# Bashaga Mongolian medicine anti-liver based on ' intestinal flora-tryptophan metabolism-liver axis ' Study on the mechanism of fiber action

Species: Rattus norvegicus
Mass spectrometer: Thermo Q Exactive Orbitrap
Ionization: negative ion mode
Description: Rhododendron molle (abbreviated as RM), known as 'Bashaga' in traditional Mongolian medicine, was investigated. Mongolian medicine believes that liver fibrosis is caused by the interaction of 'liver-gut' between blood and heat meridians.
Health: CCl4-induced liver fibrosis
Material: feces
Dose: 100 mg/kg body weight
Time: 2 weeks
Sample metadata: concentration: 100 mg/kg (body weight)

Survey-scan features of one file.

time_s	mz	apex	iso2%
10	324.846	1.1e5	-
23	376.793	3.7e4	-
23	223.826	3.4e4	-
27	197.906	4.9e4	-
27	116.923	4.6e4	-
27	184.914	3.1e4	-
33	103.919	3.1e5	-
33	207.849	2.7e4	-
36	116.931	5.2e4	-
36	248.893	3.8e4	-
36	234.819	2.5e4	-
36	323.753	2.4e4	-
40	116.932	3.9e4	-
40	362.783	2.4e4	-
51	116.932	4.4e4	-
51	101.932	2.3e4	-
55	114.933	2.9e5	-
55	102.947	1.2e5	-
55	116.923	4.1e4	-
55	198.903	2.5e4	-
62	116.923	4.4e4	-
62	152.894	3.6e4	-
62	368.772	3.3e4	-
62	403.824	2.6e4	-
62	243.912	2.4e4	-
66	159.886	2.7e4	-
70	420.889	3.0e5	-
70	156.962	2.7e5	-
70	200.952	1.7e5	-
70	345.890	9.9e4	-
70	247.899	8.5e4	-
70	323.898	8.1e4	-
70	186.973	7.9e4	-
70	514.882	5.6e4	-
72	276.954	5.0e5	-
72	389.886	4.8e5	-
72	281.917	4.2e5	-
72	427.920	4.1e5	-
72	304.908	4.1e5	57
72	280.941	3.8e5	-
72	230.908	3.6e5	-
72	360.941	3.4e5	-
72	293.944	3.1e5	-
72	316.894	3.1e5	-
72	412.864	2.8e5	-
72	270.943	2.7e5	-
72	321.898	2.5e5	-
72	344.889	2.4e5	-
72	184.902	2.4e5	-
72	405.863	2.1e5	-
72	458.869	2.1e5	-
72	278.915	2.0e5	-
72	292.896	2.0e5	-
72	476.920	1.9e5	-
72	428.840	1.9e5	-
72	147.973	1.8e5	-
72	314.861	1.8e5	-
72	234.935	1.8e5	-
72	276.914	1.7e5	-
72	216.968	1.6e5	-
72	384.924	1.6e5	-
72	292.929	1.5e5	-
72	414.862	1.4e5	-
72	131.978	1.4e5	-
72	165.939	1.3e5	-
72	286.921	1.3e5	-
72	294.880	1.3e5	-
72	338.888	1.2e5	-
72	320.886	1.2e5	-
72	231.916	1.2e5	-
72	266.925	1.1e5	-
72	256.964	1.1e5	-
72	294.893	1.0e5	-
72	246.886	9.7e4	-
72	300.953	9.2e4	-
72	178.948	9.1e4	-
72	526.843	8.2e4	-
72	142.982	7.7e4	-
72	247.911	7.2e4	-
72	317.917	5.6e4	-
74	148.949	3.5e5	-
74	148.968	2.8e5	-
74	116.920	2.8e5	-
74	100.932	2.5e5	-
74	136.890	2.2e5	-
74	164.934	2.0e5	-
74	150.946	1.7e5	-
74	293.904	1.4e5	-
74	308.906	1.0e5	-
74	303.911	1.0e5	-
74	113.925	1.0e5	-
74	426.931	9.5e4	-
74	136.939	9.4e4	-
74	185.903	8.1e4	-
74	156.907	7.9e4	-
74	118.965	5.1e4	-
74	273.911	4.8e4	-
76	340.946	3.6e5	-
76	173.925	2.6e5	-
76	129.935	2.2e5	-
76	356.924	1.9e5	-
76	225.897	1.5e5	-
76	197.902	1.5e5	-
76	457.874	1.2e5	-
76	232.923	5.4e4	-
76	117.918	5.3e4	-
79	396.886	4.9e5	-
79	395.905	4.8e5	-
79	546.838	4.6e5	-
79	530.864	4.5e5	-
79	427.854	3.4e5	-
79	311.943	3.3e5	-
79	327.917	2.8e5	-
79	213.085	2.7e5	-
79	508.869	2.5e5	-
79	327.066	2.4e5	-
79	244.937	2.3e5	-
79	536.884	2.1e5	-
79	379.931	1.9e5	-
79	364.937	1.8e5	-
79	479.867	1.7e5	-
79	145.097	1.7e5	-
79	343.892	1.6e5	-
79	366.868	1.3e5	-
79	216.937	9.6e4	-
79	262.919	4.5e4	-
81	190.928	4.6e5	-
81	365.886	3.2e5	-
81	433.873	2.4e5	-
81	258.916	2.3e5	-
81	265.950	2.1e5	-
81	342.878	2.0e5	-
81	197.962	1.5e5	-
81	184.915	1.4e5	-
81	179.935	1.1e5	-
81	192.928	9.1e4	-
81	200.965	8.0e4	-
81	156.974	7.1e4	-
81	194.923	6.0e4	-
81	260.917	4.8e4	-
81	142.995	4.5e4	-
81	453.846	4.1e4	-
81	233.930	4.0e4	-
81	110.969	4.0e4	-
81	186.929	3.8e4	-
81	205.915	3.6e4	-
83	154.061	2.0e5	-
85	104.034	2.1e5	-
85	162.939	1.8e5	-
85	183.912	1.4e5	-
85	390.152	1.3e5	-
85	201.905	8.9e4	-
85	291.156	7.2e4	-
85	209.140	7.1e4	-
85	217.879	5.2e4	-
85	217.119	3.0e4	-
87	124.006	4.9e5	-
87	145.061	3.1e5	-
87	175.072	1.6e5	-
87	181.071	1.2e5	-
87	102.955	9.9e4	-
87	172.957	9.3e4	-
87	307.151	8.5e4	-
87	307.115	3.1e4	-
89	260.034	4.5e5	-
89	219.845	4.5e5	-
89	231.023	4.2e5	-
89	241.011	4.1e5	-
89	289.140	3.4e5	-
89	125.872	3.3e5	-
89	221.842	2.9e5	-
89	119.946	2.7e5	-
89	127.869	2.2e5	-
89	206.001	2.1e5	-
89	317.146	1.6e5	-
89	242.916	1.4e5	-
89	355.118	1.3e5	-
89	196.028	1.3e5	-
89	121.943	1.0e5	-
89	285.963	8.4e4	-
89	253.005	7.9e4	-
89	154.017	7.1e4	-
89	321.087	7.0e4	-
89	136.909	6.2e4	-
89	260.125	5.7e4	-
89	325.107	4.9e4	-
89	156.894	2.7e4	-
92	232.046	2.6e5	-
92	306.999	2.6e5	-
92	424.031	2.5e5	-
92	315.081	2.5e5	-
92	183.970	2.2e5	-
92	102.055	2.1e5	-
92	242.080	1.6e5	-
92	381.108	1.4e5	-
92	334.125	1.2e5	-
92	236.034	1.1e5	-
92	325.000	9.9e4	-
92	201.980	9.5e4	-
92	190.943	8.6e4	-
